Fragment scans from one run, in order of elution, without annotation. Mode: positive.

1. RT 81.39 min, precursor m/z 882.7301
184.019: 999; 823.717: 715; 864.562: 383; 822.651: 226; 865.329: 111; 797.715: 92; 795.692: 72; 600.383: 67; 504.543: 64; 626.589: 58

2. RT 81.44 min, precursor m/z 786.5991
183.987: 999; 769.167: 166; 768.345: 138; 727.678: 109; 726.519: 102; 603.780: 48; 770.169: 46; 728.444: 44; 744.437: 43; 703.696: 41

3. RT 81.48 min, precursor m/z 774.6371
183.963: 999; 756.667: 105; 757.597: 84; 185.037: 57; 731.378: 52; 739.569: 35; 742.719: 34

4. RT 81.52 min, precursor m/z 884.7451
183.978: 999; 824.711: 338; 866.673: 313; 867.673: 162; 825.798: 160; 628.392: 113; 852.305: 86; 602.479: 83; 506.044: 83; 826.698: 79

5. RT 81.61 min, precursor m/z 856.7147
184.004: 999; 797.091: 33; 839.777: 32; 838.952: 30

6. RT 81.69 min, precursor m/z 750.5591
184.039: 999; 732.465: 444; 690.328: 421; 707.596: 420; 364.273: 385; 692.037: 281; 733.478: 278; 185.105: 218; 741.739: 198; 390.291: 174

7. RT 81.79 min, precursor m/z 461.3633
443.326: 999; 401.137: 715; 289.206: 476; 452.290: 344; 403.173: 340; 444.330: 311; 419.113: 304; 402.152: 228; 425.188: 184; 321.200: 183

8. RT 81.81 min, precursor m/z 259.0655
241.119: 999; 199.111: 553; 203.137: 435; 230.203: 404; 242.175: 388; 217.138: 285; 216.237: 263; 185.144: 218; 231.196: 195; 157.050: 193

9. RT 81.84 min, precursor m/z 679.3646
623.480: 999; 661.240: 891; 662.344: 643; 422.468: 285; 666.192: 274; 607.425: 262; 479.477: 238; 491.502: 199; 651.093: 186; 567.331: 178

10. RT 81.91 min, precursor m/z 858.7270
183.987: 999; 841.568: 185; 185.013: 163; 840.594: 157; 799.683: 49; 801.106: 39; 602.560: 37; 186.068: 35; 798.750: 32

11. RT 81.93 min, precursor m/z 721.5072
184.073: 999; 133.086: 288; 185.077: 216; 291.231: 164; 247.206: 109; 177.112: 61; 186.078: 50; 121.065: 47; 165.092: 33; 149.097: 32

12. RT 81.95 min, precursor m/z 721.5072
705.562: 999; 704.621: 183; 703.831: 165; 662.379: 156; 579.244: 92; 397.289: 79; 184.062: 75; 713.237: 69; 664.548: 61; 451.390: 48

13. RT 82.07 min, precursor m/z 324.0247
264.021: 999; 264.966: 422; 305.271: 260; 306.239: 190; 280.180: 60; 287.315: 54; 237.214: 52; 268.211: 46; 219.219: 39; 281.016: 36

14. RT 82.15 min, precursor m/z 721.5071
184.022: 999; 703.147: 520; 704.042: 307; 661.208: 298; 595.395: 178; 533.435: 130; 690.637: 124; 663.124: 123; 405.378: 90; 679.453: 79

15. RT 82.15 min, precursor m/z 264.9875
222.976: 999; 264.987: 821; 223.978: 477; 224.979: 147; 221.992: 85; 247.972: 48

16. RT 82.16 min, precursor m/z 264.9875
247.201: 999; 246.162: 197; 207.047: 130; 219.101: 111; 248.108: 106; 205.091: 103; 181.170: 101; 123.068: 89; 237.186: 81; 204.101: 69

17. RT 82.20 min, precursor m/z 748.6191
183.970: 999; 730.507: 326; 731.617: 85; 688.193: 85; 705.372: 76; 184.859: 69; 738.806: 49; 712.400: 43; 704.064: 43; 688.830: 40

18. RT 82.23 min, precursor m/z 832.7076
183.966: 999; 184.984: 222; 814.817: 203; 355.054: 96; 773.632: 94; 772.601: 87; 789.609: 73; 802.294: 64; 771.882: 62; 796.468: 61

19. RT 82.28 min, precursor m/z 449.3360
431.359: 999; 389.217: 579; 391.068: 308; 432.284: 215; 406.163: 183; 141.167: 173; 291.212: 160; 413.132: 154; 405.318: 103; 390.204: 96

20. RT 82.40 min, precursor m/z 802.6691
183.986: 999; 784.787: 126; 759.292: 38

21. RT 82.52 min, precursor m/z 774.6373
183.980: 999; 731.485: 98; 757.598: 89; 756.523: 81

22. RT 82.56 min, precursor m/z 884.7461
184.066: 999; 866.890: 234; 824.644: 206; 825.651: 198; 867.580: 113; 868.233: 89; 848.480: 86; 602.413: 79; 876.170: 65; 698.457: 65

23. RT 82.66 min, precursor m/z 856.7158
184.007: 999; 797.034: 43; 592.616: 35; 839.374: 33

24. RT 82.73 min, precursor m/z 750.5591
732.680: 999; 184.064: 804; 689.893: 532; 731.766: 509; 692.057: 457; 707.515: 404; 652.557: 318; 693.981: 308; 733.604: 248; 390.276: 245

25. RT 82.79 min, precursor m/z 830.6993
184.013: 999; 812.663: 48

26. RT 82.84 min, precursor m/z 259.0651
217.197: 999; 240.983: 967; 199.129: 394; 241.864: 247; 231.158: 211; 200.069: 192; 203.170: 157; 189.152: 139; 198.162: 137; 213.196: 130

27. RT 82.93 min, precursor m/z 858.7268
183.985: 999; 841.676: 110; 840.825: 105; 185.001: 95; 798.789: 51; 573.570: 37; 840.043: 35; 800.285: 31

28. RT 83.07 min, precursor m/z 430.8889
320.871: 999; 318.887: 477; 208.859: 82; 210.878: 58; 413.214: 45

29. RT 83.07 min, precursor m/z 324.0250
264.987: 999; 264.003: 428; 222.976: 227

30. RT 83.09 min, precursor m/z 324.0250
263.995: 999; 264.926: 672; 306.339: 145; 305.290: 117; 307.173: 87; 266.151: 48; 277.245: 45; 282.218: 42; 152.182: 40; 209.112: 39

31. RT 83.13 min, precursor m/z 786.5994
184.028: 999; 768.702: 186; 769.775: 137; 726.537: 106; 727.616: 104; 743.438: 73; 728.468: 51; 710.635: 47; 659.259: 43; 750.637: 39

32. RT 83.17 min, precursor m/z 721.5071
184.043: 999; 661.296: 307; 703.523: 240; 595.549: 162; 704.505: 112; 594.857: 84; 678.708: 82; 662.392: 80; 636.244: 69; 435.403: 64

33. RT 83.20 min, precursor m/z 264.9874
222.976: 999; 264.987: 785; 223.978: 465; 224.979: 145; 221.992: 87; 247.972: 41

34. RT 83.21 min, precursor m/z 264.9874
247.180: 999; 206.990: 175; 205.222: 167; 163.108: 160; 218.189: 129; 181.116: 125; 123.159: 119; 149.110: 98; 248.051: 86; 223.246: 83

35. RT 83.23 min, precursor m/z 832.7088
183.961: 999; 814.671: 334; 185.045: 177; 815.564: 151; 355.109: 132; 747.337: 109; 773.661: 107; 771.931: 100; 185.953: 81; 797.856: 75

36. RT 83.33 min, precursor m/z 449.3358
431.342: 999; 389.143: 519; 432.297: 387; 391.078: 339; 440.658: 190; 291.179: 188; 289.969: 187; 407.208: 156; 406.288: 131; 405.338: 126

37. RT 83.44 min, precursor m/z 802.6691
183.971: 999; 784.435: 151; 785.717: 64; 574.594: 46; 759.496: 42; 185.111: 40; 766.899: 38; 661.589: 35; 742.770: 33; 186.054: 31

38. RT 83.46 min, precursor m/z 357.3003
357.305: 999; 339.254: 327; 297.047: 165; 340.235: 116; 314.103: 81; 241.175: 77; 325.036: 60; 209.145: 57; 269.184: 54; 315.155: 51

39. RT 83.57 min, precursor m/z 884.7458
183.996: 999; 867.675: 331; 866.616: 267; 824.742: 171; 825.729: 72; 504.406: 58; 874.925: 54; 824.138: 52; 826.857: 50; 600.504: 49

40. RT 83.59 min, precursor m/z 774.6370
184.004: 999; 774.639: 658; 731.476: 157; 756.658: 107; 714.403: 67; 757.566: 63; 715.867: 45; 633.635: 44

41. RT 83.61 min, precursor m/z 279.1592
261.213: 999; 167.054: 520; 235.182: 378; 221.114: 249; 233.280: 227; 205.042: 201; 214.913: 179; 217.255: 141; 147.139: 130; 191.242: 130

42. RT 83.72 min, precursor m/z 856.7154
183.946: 999; 838.878: 31

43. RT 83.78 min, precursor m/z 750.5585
184.094: 999; 707.562: 652; 732.623: 540; 731.945: 391; 706.344: 365; 690.359: 350; 185.069: 264; 714.235: 263; 733.775: 216; 713.462: 167

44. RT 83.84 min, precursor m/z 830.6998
183.970: 999; 812.669: 36; 184.794: 32

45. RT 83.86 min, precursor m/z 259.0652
241.148: 999; 217.057: 608; 199.168: 507; 230.956: 412; 175.204: 350; 242.087: 268; 156.889: 232; 213.079: 194; 165.197: 170; 215.181: 163

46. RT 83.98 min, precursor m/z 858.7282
184.004: 999; 841.472: 169; 840.350: 87; 185.061: 57; 799.586: 37

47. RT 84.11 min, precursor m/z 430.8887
320.918: 999; 318.905: 525; 208.891: 113; 210.967: 45; 413.309: 44

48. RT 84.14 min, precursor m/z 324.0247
263.867: 999; 264.928: 442; 306.192: 233; 305.190: 189; 307.233: 45; 287.352: 45; 278.130: 44; 266.108: 34

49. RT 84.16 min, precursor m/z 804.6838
183.994: 999; 786.750: 168; 745.605: 123; 185.119: 95; 591.390: 90; 787.722: 80; 744.580: 69; 761.749: 45; 622.529: 37; 782.822: 37

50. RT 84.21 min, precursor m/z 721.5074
184.028: 999; 702.849: 252; 661.271: 170; 703.649: 124; 597.501: 122; 677.781: 96; 595.401: 81; 663.058: 62; 580.543: 61; 692.551: 58

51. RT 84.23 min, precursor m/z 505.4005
487.395: 999; 488.304: 337; 445.215: 285; 447.284: 161; 496.328: 143; 462.236: 128; 497.131: 123; 461.218: 94; 459.483: 76; 463.245: 70

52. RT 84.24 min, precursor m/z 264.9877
222.976: 999; 264.987: 781; 223.978: 504; 224.978: 162; 221.992: 89; 247.972: 44

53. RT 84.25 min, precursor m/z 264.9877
247.201: 999; 205.054: 301; 149.147: 193; 181.064: 174; 219.178: 134; 209.108: 102; 207.141: 100; 223.145: 96; 137.147: 90; 204.132: 86

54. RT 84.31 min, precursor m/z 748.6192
183.973: 999; 730.685: 249; 729.805: 247; 688.299: 228; 731.708: 131; 185.032: 111; 687.483: 108; 689.925: 90; 739.636: 75; 565.726: 60

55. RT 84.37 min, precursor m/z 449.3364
431.322: 999; 389.123: 456; 432.277: 279; 391.126: 227; 289.982: 211; 291.202: 189; 141.122: 182; 407.125: 173; 440.286: 137; 349.245: 130

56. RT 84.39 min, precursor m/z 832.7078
184.004: 999; 814.698: 290; 185.077: 177; 815.546: 140; 773.021: 101; 355.085: 92; 745.595: 83; 773.822: 75; 744.533: 51; 796.693: 48

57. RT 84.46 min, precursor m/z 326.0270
266.005: 999; 266.972: 373; 307.182: 59; 308.227: 53; 264.978: 53; 233.183: 48; 309.116: 36

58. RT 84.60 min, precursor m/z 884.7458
183.968: 999; 866.795: 192; 867.605: 155; 825.884: 96; 824.429: 95; 504.318: 88; 628.412: 64; 878.681: 62; 701.740: 60; 865.936: 49

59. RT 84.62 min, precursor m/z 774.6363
183.992: 999; 756.473: 102; 714.427: 74; 731.618: 47; 744.645: 37

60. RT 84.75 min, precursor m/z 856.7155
184.009: 999; 838.460: 48; 839.681: 41; 797.712: 38

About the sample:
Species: Homo sapiens
Acquired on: LTQ Orbitrap Velos
Extract: MPLEx chloroform/methanol, organic phase (lipids)
Time: 0 h
Treatment: mock infection
Strain: Calu-3
Material: cultured lung cells, lipid extract
Method: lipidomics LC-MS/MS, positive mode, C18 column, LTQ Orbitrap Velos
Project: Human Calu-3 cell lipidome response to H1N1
